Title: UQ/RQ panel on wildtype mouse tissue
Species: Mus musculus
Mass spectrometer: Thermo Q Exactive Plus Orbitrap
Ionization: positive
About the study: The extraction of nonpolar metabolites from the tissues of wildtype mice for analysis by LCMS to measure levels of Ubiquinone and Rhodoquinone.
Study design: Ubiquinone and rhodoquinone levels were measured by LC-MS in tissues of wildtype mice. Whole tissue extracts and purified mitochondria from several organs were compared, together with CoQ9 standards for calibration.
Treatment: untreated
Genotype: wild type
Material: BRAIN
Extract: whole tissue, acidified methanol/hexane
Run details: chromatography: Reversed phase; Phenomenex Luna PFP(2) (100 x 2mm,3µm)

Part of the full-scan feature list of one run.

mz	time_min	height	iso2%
875.499	1.68	2.8e4	-
908.530	1.68	2.6e4	-
881.510	1.68	4.6e4	-
848.550	1.69	3.5e4	-
819.564	1.69	2.9e4	-
765.532	1.69	5.2e4	-
796.044	1.69	3.5e4	-
868.508	1.69	3.3e4	-
842.558	1.69	2.5e4	-
803.574	1.69	6.2e4	-
848.561	1.69	3.8e4	-
892.502	1.69	2.7e4	-
788.043	1.69	3.9e4	-
831.565	1.70	4.3e4	-
765.540	1.70	4.2e4	-
874.476	1.70	4.1e4	-
853.507	1.70	3.1e4	-
776.795	1.70	2.6e4	-
911.553	1.70	4.0e4	-
854.561	1.70	3.1e4	-
716.549	1.70	3.0e4	-
934.514	1.70	2.4e4	-
784.041	1.70	3.9e4	-
821.529	1.71	6.5e4	-
822.536	1.71	6.1e4	-
789.616	1.71	5.9e4	-
848.553	1.71	3.7e4	-
789.043	1.71	2.6e4	-
829.564	1.71	6.8e4	-
772.052	1.71	4.1e4	-
824.578	1.71	3.6e4	-
862.516	1.71	5.9e4	-
910.549	1.71	5.5e4	-
818.577	1.71	5.5e4	-
882.502	1.71	4.7e4	-
776.049	1.71	4.1e4	-
864.533	1.71	3.2e4	-
912.546	1.71	3.1e4	-
781.050	1.71	3.0e4	-
926.513	1.71	2.5e4	-
